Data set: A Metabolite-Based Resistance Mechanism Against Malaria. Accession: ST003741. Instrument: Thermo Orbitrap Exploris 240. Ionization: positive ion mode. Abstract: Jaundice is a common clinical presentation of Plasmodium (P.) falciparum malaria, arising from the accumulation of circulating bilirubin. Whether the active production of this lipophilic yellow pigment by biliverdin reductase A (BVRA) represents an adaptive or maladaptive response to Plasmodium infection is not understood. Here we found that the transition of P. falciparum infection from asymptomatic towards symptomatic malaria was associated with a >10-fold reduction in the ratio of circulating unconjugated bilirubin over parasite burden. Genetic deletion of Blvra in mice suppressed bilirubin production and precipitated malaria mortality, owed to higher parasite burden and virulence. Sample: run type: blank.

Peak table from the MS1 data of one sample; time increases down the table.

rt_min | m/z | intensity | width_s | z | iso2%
12.20 | 137.046 | 1.2e4 | 41 | - | -
12.20 | 202.998 | 1.1e4 | 28 | - | -
12.21 | 494.810 | 1.0e4 | 6 | - | -
12.21 | 202.915 | 9.8e3 | 9 | - | -
12.24 | 332.873 | 1.2e4 | 50 | - | -
12.26 | 84.063 | 1.1e4 | 41 | - | -
12.26 | 453.397 | 9.7e3 | 17 | - | -
12.27 | 354.931 | 1.2e4 | 16 | - | -
12.29 | 62.060 | 1.4e4 | 32 | - | -
12.29 | 222.112 | 1.2e4 | 88 | - | -
12.29 | 142.122 | 1.2e4 | 50 | - | -
12.29 | 195.185 | 1.2e4 | 97 | - | -
12.31 | 346.222 | 1.3e4 | 228 | - | -
12.32 | 290.196 | 1.2e4 | 4 | - | -
12.34 | 169.097 | 1.3e4 | 328 | - | -
12.34 | 156.113 | 1.2e4 | 45 | - | -
12.34 | 314.268 | 1.1e4 | 36 | - | -
12.35 | 513.418 | 9.7e3 | 5 | - | -
12.37 | 202.998 | 1.3e4 | 16 | - | -
12.37 | 266.938 | 1.3e4 | 12 | - | -
12.38 | 369.862 | 1.5e4 | 209 | - | -
12.38 | 341.904 | 1.2e4 | 50 | - | -
12.38 | 112.050 | 1.2e4 | 42 | - | -
12.38 | 313.837 | 1.0e4 | 12 | - | -
12.38 | 214.180 | 1.0e4 | 55 | - | -
12.41 | 163.965 | 1.1e4 | 17 | - | -
12.41 | 146.117 | 1.0e4 | 21 | - | -
12.43 | 342.212 | 9.9e3 | 14 | - | -
12.44 | 198.160 | 1.4e4 | 54 | - | -
12.44 | 387.835 | 1.4e4 | 140 | - | -
12.44 | 142.122 | 1.1e4 | 15 | - | -
12.46 | 307.892 | 2.1e4 | 49 | - | -
12.46 | 354.284 | 1.2e4 | 41 | - | -
12.46 | 202.915 | 1.0e4 | 15 | - | -
12.47 | 152.947 | 3.0e4 | 339 | - | -
12.47 | 359.834 | 1.1e4 | 9 | - | -
12.49 | 332.343 | 1.1e4 | 15 | - | -
12.49 | 200.164 | 1.0e4 | 11 | - | -
12.52 | 255.944 | 1.8e4 | 221 | - | -
12.52 | 301.875 | 1.6e4 | 220 | - | -
12.52 | 290.196 | 1.3e4 | 66 | - | -
12.52 | 280.263 | 1.1e4 | 27 | - | -
12.53 | 87.044 | 1.0e4 | 17 | - | -
12.55 | 341.243 | 1.5e4 | 310 | - | -
12.55 | 426.305 | 1.3e4 | 87 | - | -
12.55 | 274.141 | 1.2e4 | 50 | - | -
12.57 | 288.180 | 1.2e4 | 66 | - | -
12.57 | 453.397 | 1.1e4 | 9 | - | -
12.57 | 256.227 | 9.9e3 | 13 | - | -
12.57 | 181.170 | 9.8e3 | 14 | - | -
12.58 | 183.944 | 1.2e4 | 22 | - | -
12.58 | 852.304 | 1.2e4 | 10 | - | -
12.58 | 127.123 | 9.7e3 | 17 | - | -
12.60 | 658.508 | 1.0e4 | 35 | - | -
12.61 | 168.016 | 3.2e4 | 303 | - | -
12.61 | 300.877 | 1.2e4 | 51 | - | -
12.61 | 382.279 | 1.1e4 | 60 | - | -
12.64 | 143.997 | 6.0e4 | 401 | - | -
12.64 | 198.148 | 1.3e4 | 167 | - | -
12.64 | 297.863 | 1.1e4 | 37 | - | -
12.64 | 167.117 | 1.1e4 | 14 | - | -
12.66 | 207.159 | 1.1e4 | 50 | - | -
12.66 | 167.081 | 1.1e4 | 10 | - | -
12.67 | 101.059 | 1.1e4 | 10 | - | -
12.69 | 282.904 | 1.4e4 | 107 | - | -
12.69 | 304.895 | 1.2e4 | 66 | - | -
12.69 | 332.916 | 1.1e4 | 97 | - | -
12.69 | 276.195 | 1.0e4 | 34 | - | -
12.69 | 183.020 | 1.0e4 | 21 | - | -
12.69 | 254.881 | 1.0e4 | 23 | - | -
12.70 | 117.138 | 6.4e4 | 96 | - | -
12.70 | 202.998 | 1.2e4 | 116 | - | -
12.70 | 200.164 | 1.1e4 | 5 | - | -
12.70 | 296.258 | 1.1e4 | 62 | - | -
12.72 | 119.118 | 1.3e4 | 40 | - | -
12.73 | 226.951 | 1.2e4 | 43 | - | -
12.73 | 358.206 | 1.1e4 | 143 | - | -
12.73 | 170.096 | 9.7e3 | 10 | - | -
12.76 | 177.113 | 1.1e4 | 17 | - | -
12.76 | 284.170 | 1.1e4 | 21 | - | -
12.76 | 325.248 | 9.7e3 | 18 | - | -
12.79 | 132.065 | 1.4e4 | 127 | - | -
12.79 | 370.279 | 1.3e4 | 37 | - | -
12.83 | 841.388 | 1.3e4 | 6 | - | -
12.83 | 185.977 | 1.0e4 | 26 | - | -
12.83 | 181.170 | 1.0e4 | 11 | - | -
12.84 | 308.279 | 1.0e4 | 19 | - | -
12.84 | 137.071 | 1.0e4 | 8 | - | -
12.84 | 174.112 | 1.0e4 | 19 | - | -
12.86 | 186.148 | 1.0e4 | 21 | - | -
12.86 | 332.206 | 1.0e4 | 18 | - | -
12.87 | 314.268 | 1.1e4 | 24 | - | -
12.89 | 183.945 | 1.3e4 | 22 | - | -
12.90 | 212.164 | 1.0e4 | 37 | - | -
12.92 | 352.232 | 1.2e4 | 69 | - | -
12.92 | 280.211 | 1.1e4 | 23 | - | -
12.93 | 852.305 | 1.4e4 | 9 | - | -
12.93 | 334.222 | 1.2e4 | 60 | - | -
12.93 | 464.357 | 1.1e4 | 8 | - | -
12.95 | 307.892 | 1.4e4 | 17 | - | -
12.95 | 195.185 | 1.1e4 | 28 | - | -
12.95 | 332.879 | 9.8e3 | 26 | - | -
12.96 | 310.222 | 1.7e4 | 206 | - | -
12.96 | 314.943 | 1.4e4 | 174 | - | -
12.96 | 253.164 | 9.6e3 | 6 | - | -
12.98 | 351.843 | 1.2e4 | 67 | - | -
12.98 | 177.113 | 1.1e4 | 7 | - | -
12.98 | 173.107 | 1.0e4 | 28 | - | -
12.98 | 268.175 | 1.0e4 | 14 | - | -
13.01 | 142.122 | 9.8e3 | 25 | - | -
13.02 | 183.149 | 1.5e4 | 514 | - | -
13.04 | 184.144 | 1.3e4 | 26 | - | -
13.04 | 62.060 | 1.2e4 | 25 | - | -
13.04 | 186.112 | 1.1e4 | 51 | - | -
13.04 | 644.493 | 1.1e4 | 50 | - | -
13.06 | 145.097 | 2.9e4 | 37 | - | -
13.06 | 306.118 | 2.0e4 | 6 | - | -
13.06 | 287.073 | 1.9e4 | 7 | - | -
13.06 | 158.117 | 1.5e4 | 214 | - | -
13.06 | 237.169 | 1.3e4 | 216 | - | -
13.06 | 252.188 | 1.3e4 | 67 | - | -
13.06 | 608.384 | 1.1e4 | 19 | - | -
13.07 | 182.136 | 6.5e4 | 6 | - | -
13.07 | 146.165 | 5.3e4 | 6 | - | -
13.07 | 263.082 | 4.5e4 | 4 | - | -
13.07 | 306.043 | 4.4e4 | 6 | - | -
13.07 | 283.064 | 4.0e4 | 6 | - | -
13.07 | 219.095 | 3.6e4 | 6 | - | -
13.07 | 284.062 | 3.5e4 | 6 | - | -
13.07 | 265.091 | 2.9e4 | 7 | - | -
13.07 | 185.023 | 2.8e4 | 318 | - | -
13.07 | 241.076 | 2.4e4 | 6 | - | -
13.07 | 183.143 | 1.8e4 | 6 | - | -
13.07 | 164.112 | 1.8e4 | 6 | - | -
13.07 | 418.188 | 1.8e4 | 5 | - | -
13.07 | 305.046 | 1.6e4 | 6 | - | -
13.07 | 383.252 | 1.4e4 | 4 | - | -
13.07 | 361.270 | 1.3e4 | 4 | - | -
13.07 | 185.110 | 1.3e4 | 4 | - | -
13.07 | 117.103 | 1.2e4 | 4 | - | -
13.07 | 170.096 | 1.0e4 | 21 | - | -
13.07 | 524.360 | 9.7e3 | 17 | - | -
13.09 | 225.103 | 5.6e4 | 6 | - | -
13.09 | 279.083 | 3.7e4 | 6 | - | -
13.09 | 272.233 | 2.9e4 | 308 | - | -
13.09 | 296.015 | 1.7e4 | 6 | - | -
13.09 | 285.059 | 1.4e4 | 5 | - | -
13.09 | 331.118 | 1.3e4 | 40 | - | -
13.09 | 760.218 | 1.3e4 | 80 | - | -
13.09 | 266.151 | 1.2e4 | 31 | - | -
13.09 | 119.118 | 1.2e4 | 26 | - | -
13.09 | 426.305 | 1.1e4 | 22 | - | -
13.09 | 274.033 | 1.1e4 | 6 | - | -
13.10 | 72.044 | 1.3e4 | 170 | - | -
13.10 | 658.509 | 1.1e4 | 16 | - | -
13.10 | 96.081 | 1.1e4 | 32 | - | -
13.10 | 358.206 | 1.0e4 | 7 | - | -
13.10 | 354.248 | 9.8e3 | 18 | - | -
13.10 | 186.196 | 9.7e3 | 26 | - | -
13.12 | 306.894 | 1.4e4 | 63 | - | -
13.12 | 162.981 | 1.0e4 | 76 | - | -
13.13 | 285.210 | 1.2e4 | 31 | - | -
13.15 | 282.191 | 1.0e4 | 6 | - | -
13.18 | 341.904 | 1.2e4 | 13 | - | -
13.18 | 172.106 | 1.1e4 | 30 | - | -
13.18 | 322.868 | 9.8e3 | 5 | - | -
13.18 | 332.206 | 9.7e3 | 6 | - | -
13.19 | 852.304 | 1.0e4 | 16 | - | -
13.21 | 126.989 | 1.3e4 | 103 | - | -
13.21 | 368.864 | 1.1e4 | 64 | - | -
13.21 | 352.305 | 9.8e3 | 4 | - | -
13.22 | 351.843 | 1.0e4 | 10 | - | -
13.24 | 272.185 | 1.6e4 | 284 | - | -
13.24 | 183.944 | 1.2e4 | 11 | - | -
13.24 | 354.931 | 1.2e4 | 58 | - | -
13.24 | 199.999 | 1.1e4 | 33 | - | -
13.24 | 144.102 | 1.1e4 | 45 | - | -
13.25 | 841.220 | 1.6e4 | 6 | - | -
13.25 | 274.142 | 1.3e4 | 8 | - | -
13.25 | 332.873 | 1.2e4 | 13 | - | -
13.25 | 182.022 | 1.1e4 | 58 | - | -
13.25 | 312.237 | 1.0e4 | 21 | - | -
13.25 | 464.357 | 1.0e4 | 41 | - | -
13.27 | 282.904 | 1.4e4 | 15 | - | -
13.27 | 226.951 | 1.2e4 | 16 | - | -
13.27 | 384.310 | 1.1e4 | 8 | - | -
13.27 | 111.519 | 1.0e4 | 8 | - | -
13.27 | 158.961 | 1.0e4 | 38 | - | -
13.27 | 381.340 | 1.0e4 | 6 | - | -
13.28 | 334.222 | 1.4e4 | 14 | - | -
13.28 | 841.332 | 1.4e4 | 4 | - | -
13.28 | 286.237 | 1.1e4 | 8 | - | -
13.28 | 227.127 | 9.9e3 | 46 | - | -
13.30 | 163.123 | 9.9e3 | 22 | - | -
13.32 | 285.908 | 1.3e4 | 11 | - | -
13.32 | 316.211 | 1.0e4 | 22 | - | -
13.35 | 200.164 | 1.1e4 | 72 | - | -
13.35 | 139.086 | 1.0e4 | 17 | - | -
13.36 | 101.071 | 1.3e4 | 157 | - | -
13.36 | 346.222 | 1.0e4 | 32 | - | -
13.36 | 304.175 | 1.0e4 | 37 | - | -
13.36 | 186.112 | 9.9e3 | 45 | - | -
13.38 | 197.096 | 4.3e4 | 7 | - | -
13.38 | 393.297 | 1.4e4 | 12 | - | -
13.38 | 230.175 | 1.0e4 | 32 | - | -
13.38 | 400.004 | 1.0e4 | 5 | - | -
13.39 | 247.108 | 7.1e4 | 4 | - | -
13.39 | 146.165 | 5.9e4 | 5 | - | -
13.39 | 237.085 | 5.3e4 | 6 | - | -
13.39 | 152.129 | 3.8e4 | 5 | - | -
13.39 | 255.058 | 3.8e4 | 5 | - | -
13.39 | 278.037 | 3.8e4 | 6 | - | -
13.39 | 368.219 | 3.1e4 | 7 | - | -
13.39 | 259.067 | 3.0e4 | 5 | - | -
13.39 | 89.097 | 2.5e4 | 5 | - | -
13.39 | 250.177 | 2.5e4 | 15 | - | -
13.39 | 147.112 | 2.0e4 | 11 | - | -
13.39 | 362.175 | 1.9e4 | 4 | - | -
13.39 | 841.499 | 1.8e4 | 6 | - | -
13.39 | 251.077 | 1.8e4 | 5 | - | -
13.39 | 142.097 | 1.7e4 | 126 | - | -
13.39 | 352.245 | 1.7e4 | 8 | - | -
13.39 | 246.027 | 1.7e4 | 6 | - | -
13.39 | 257.053 | 1.4e4 | 5 | - | -
13.39 | 182.981 | 1.3e4 | 48 | - | -
13.39 | 198.160 | 1.3e4 | 86 | - | -
13.39 | 245.029 | 1.3e4 | 5 | - | -
13.39 | 154.130 | 1.0e4 | 4 | - | -
13.39 | 195.185 | 9.8e3 | 14 | - | -
13.41 | 256.055 | 5.1e4 | 6 | - | -
13.41 | 277.039 | 2.0e4 | 6 | - | -
13.41 | 213.070 | 1.3e4 | 5 | - | -
13.41 | 185.977 | 1.1e4 | 30 | - | -
13.41 | 327.054 | 1.0e4 | 5 | - | -
13.41 | 658.508 | 9.8e3 | 25 | - | -
13.42 | 156.113 | 1.2e4 | 72 | - | -
13.42 | 184.144 | 1.1e4 | 43 | - | -
13.42 | 163.965 | 1.0e4 | 13 | - | -
13.44 | 226.130 | 2.2e4 | 143 | - | -
13.44 | 890.763 | 1.5e4 | 11 | - | -
13.44 | 144.065 | 1.2e4 | 95 | - | -
13.45 | 841.276 | 2.4e4 | 9 | - | -
13.45 | 285.210 | 1.1e4 | 26 | - | -
13.45 | 409.371 | 1.0e4 | 11 | - | -
13.45 | 184.028 | 1.0e4 | 22 | - | -
13.50 | 368.864 | 1.3e4 | 61 | - | -
13.51 | 188.212 | 1.6e4 | 44 | - | -
13.53 | 248.041 | 4.4e4 | 6 | - | -
13.53 | 293.009 | 3.2e4 | 6 | - | -
13.53 | 328.018 | 2.5e4 | 6 | - | -
13.53 | 250.044 | 2.1e4 | 6 | - | -
13.53 | 248.048 | 2.0e4 | 6 | - | -
13.53 | 305.962 | 1.9e4 | 5 | - | -
13.53 | 368.970 | 1.7e4 | 5 | - | -
13.53 | 308.982 | 1.3e4 | 6 | - | -
13.53 | 227.122 | 1.2e4 | 101 | - | -
13.53 | 304.964 | 1.1e4 | 5 | - | -
13.53 | 310.230 | 9.7e3 | 11 | - | -
13.54 | 841.164 | 2.5e4 | 7 | - | -
13.54 | 346.989 | 2.2e4 | 5 | - | -
13.54 | 271.027 | 1.6e4 | 5 | - | -
13.54 | 350.000 | 1.5e4 | 5 | - | -
13.54 | 222.112 | 1.4e4 | 43 | - | -
13.54 | 187.107 | 1.0e4 | 12 | - | -
13.54 | 276.195 | 1.0e4 | 34 | - | -
13.56 | 133.086 | 1.4e4 | 65 | - | -
13.56 | 137.045 | 1.1e4 | 18 | - | -
13.56 | 163.123 | 1.1e4 | 27 | - | -
13.56 | 285.908 | 1.0e4 | 11 | - | -
13.56 | 377.228 | 1.0e4 | 37 | - | -
13.57 | 101.115 | 1.2e4 | 39 | - | -
13.57 | 331.118 | 9.7e3 | 26 | - | -
13.59 | 796.945 | 2.4e4 | 5 | - | -
13.59 | 208.039 | 1.9e4 | 279 | - | -
13.59 | 332.916 | 1.1e4 | 57 | - | -
13.59 | 335.909 | 1.0e4 | 12 | - | -
13.61 | 354.248 | 1.1e4 | 7 | - | -
13.61 | 322.868 | 1.0e4 | 15 | - | -
13.62 | 332.873 | 1.3e4 | 24 | - | -
13.64 | 841.276 | 2.2e4 | 11 | - | -
13.64 | 324.237 | 1.2e4 | 65 | - | -
13.64 | 318.227 | 1.1e4 | 85 | - | -
13.64 | 354.931 | 1.1e4 | 28 | - | -
13.65 | 120.102 | 1.1e4 | 22 | - | -
13.65 | 571.460 | 1.0e4 | 11 | - | -
13.65 | 214.180 | 1.0e4 | 53 | - | -
13.65 | 304.895 | 1.0e4 | 19 | - | -
13.67 | 158.961 | 9.8e3 | 11 | - | -
13.68 | 74.097 | 5.2e4 | 11 | - | -
13.68 | 307.892 | 1.9e4 | 38 | - | -
13.68 | 797.000 | 1.6e4 | 8 | - | -
13.68 | 172.106 | 1.0e4 | 18 | - | -
13.70 | 290.195 | 1.2e4 | 12 | - | -
13.71 | 393.297 | 1.2e4 | 35 | - | -
13.71 | 286.237 | 1.0e4 | 28 | - | -
13.73 | 195.993 | 1.0e4 | 17 | - | -
13.74 | 218.222 | 3.1e4 | 39 | - | -
13.74 | 97.039 | 1.4e4 | 147 | - | -
13.74 | 453.397 | 1.1e4 | 14 | - | -
13.74 | 469.392 | 1.1e4 | 42 | - | -
13.76 | 890.645 | 1.5e4 | 17 | - | -
13.77 | 89.079 | 1.2e4 | 73 | - | -
13.77 | 285.908 | 1.2e4 | 12 | - | -
13.77 | 101.059 | 1.2e4 | 29 | - | -
13.79 | 282.904 | 1.1e4 | 38 | - | -
13.80 | 841.166 | 3.1e4 | 15 | - | -
13.80 | 163.965 | 1.2e4 | 32 | - | -
13.82 | 202.915 | 1.1e4 | 12 | - | -
13.83 | 177.951 | 1.2e4 | 46 | - | -
13.83 | 183.020 | 1.1e4 | 15 | - | -
13.87 | 316.211 | 1.1e4 | 16 | - | -
13.88 | 331.208 | 1.3e4 | 56 | - | -
13.88 | 425.366 | 1.1e4 | 38 | - | -
13.90 | 158.961 | 1.2e4 | 11 | - | -
13.90 | 392.373 | 1.1e4 | 15 | - | -
13.90 | 226.951 | 1.1e4 | 11 | - | -
13.91 | 237.169 | 1.3e4 | 60 | - | -
13.91 | 171.007 | 1.2e4 | 34 | - | -
13.91 | 174.112 | 1.1e4 | 22 | - | -
13.91 | 185.128 | 1.0e4 | 44 | - | -
13.91 | 84.063 | 1.0e4 | 20 | - | -
13.91 | 332.206 | 1.0e4 | 14 | - | -
13.91 | 210.905 | 9.7e3 | 8 | - | -
13.93 | 663.452 | 1.4e4 | 125 | - | -
13.93 | 237.954 | 1.0e4 | 24 | - | -
13.94 | 841.555 | 1.4e4 | 8 | - | -
13.94 | 162.981 | 9.7e3 | 17 | - | -
13.96 | 890.468 | 1.5e4 | 8 | - | -
13.96 | 98.060 | 1.4e4 | 314 | - | -
13.96 | 132.065 | 1.3e4 | 84 | - | -
13.96 | 341.904 | 1.1e4 | 50 | - | -
13.96 | 182.981 | 1.1e4 | 32 | - | -
13.96 | 180.101 | 1.0e4 | 6 | - | -
13.97 | 890.881 | 1.5e4 | 9 | - | -
13.97 | 202.915 | 1.2e4 | 14 | - | -
13.97 | 367.268 | 1.1e4 | 12 | - | -
13.97 | 329.005 | 1.0e4 | 20 | - | -
13.99 | 797.263 | 1.8e4 | 8 | - | -
13.99 | 316.211 | 1.1e4 | 15 | - | -
13.99 | 354.284 | 1.1e4 | 28 | - | -
13.99 | 144.102 | 1.1e4 | 28 | - | -
13.99 | 227.127 | 1.0e4 | 16 | - | -
13.99 | 384.310 | 1.0e4 | 54 | - | -
14.00 | 146.154 | 1.2e4 | 16 | - | -
14.00 | 616.175 | 1.0e4 | 17 | - | -
14.00 | 173.164 | 9.8e3 | 22 | - | -
14.02 | 199.988 | 1.5e4 | 63 | - | -
14.02 | 352.232 | 1.3e4 | 75 | - | -
14.03 | 841.442 | 3.5e4 | 12 | - | -
14.03 | 252.188 | 1.3e4 | 89 | - | -
14.03 | 332.873 | 1.2e4 | 36 | - | -
14.05 | 290.196 | 1.3e4 | 32 | - | -
14.05 | 204.207 | 1.2e4 | 12 | - | -
14.05 | 87.044 | 1.0e4 | 8 | - | -
14.06 | 797.000 | 1.7e4 | 11 | - | -
14.06 | 799.261 | 1.1e4 | 11 | - | -
14.06 | 207.159 | 1.1e4 | 9 | - | -
14.08 | 797.210 | 2.5e4 | 6 | - | -
14.08 | 296.258 | 1.0e4 | 24 | - | -
14.08 | 345.231 | 9.6e3 | 13 | - | -
14.09 | 172.106 | 1.2e4 | 6 | - | -
14.11 | 173.117 | 1.4e4 | 91 | - | -
14.13 | 685.202 | 1.5e4 | 321 | - | -
14.13 | 304.895 | 1.2e4 | 17 | - | -
14.13 | 284.170 | 1.0e4 | 40 | - | -
14.14 | 797.104 | 1.6e4 | 18 | - | -
14.14 | 422.383 | 1.1e4 | 39 | - | -
14.14 | 195.185 | 9.8e3 | 17 | - | -
14.16 | 841.277 | 2.9e4 | 6 | - | -
14.16 | 890.940 | 2.1e4 | 7 | - | -
14.16 | 243.206 | 1.2e4 | 14 | - | -
14.16 | 297.863 | 1.1e4 | 50 | - | -
14.16 | 185.184 | 1.1e4 | 37 | - | -
14.17 | 223.154 | 1.3e4 | 103 | - | -
14.17 | 350.845 | 1.0e4 | 39 | - | -
14.20 | 797.051 | 2.1e4 | 8 | - | -
14.20 | 185.977 | 1.1e4 | 38 | - | -
14.20 | 327.007 | 1.0e4 | 15 | - | -
14.20 | 351.843 | 1.0e4 | 14 | - | -
14.20 | 354.284 | 9.8e3 | 9 | - | -
14.22 | 392.373 | 1.3e4 | 16 | - | -
14.22 | 844.549 | 1.3e4 | 11 | - | -
14.22 | 245.114 | 1.1e4 | 22 | - | -
14.23 | 274.141 | 1.1e4 | 23 | - | -
14.23 | 312.237 | 9.8e3 | 12 | - | -
14.25 | 62.060 | 1.1e4 | 44 | - | -
14.25 | 171.007 | 1.0e4 | 8 | - | -
14.26 | 74.098 | 4.1e4 | 7 | - | -
14.26 | 890.764 | 3.0e4 | 11 | - | -
14.28 | 857.466 | 3.0e4 | 5 | - | -
14.28 | 307.892 | 2.1e4 | 45 | - | -
14.28 | 857.268 | 1.8e4 | 6 | - | -
14.28 | 318.227 | 1.2e4 | 47 | - | -
14.28 | 177.951 | 1.0e4 | 5 | - | -
14.28 | 137.046 | 9.7e3 | 12 | - | -
14.29 | 841.555 | 1.6e4 | 5 | - | -
14.29 | 896.285 | 1.5e4 | 8 | - | -
14.29 | 891.117 | 1.3e4 | 5 | - | -
14.29 | 354.931 | 1.3e4 | 53 | - | -
14.29 | 227.127 | 1.3e4 | 5 | - | -
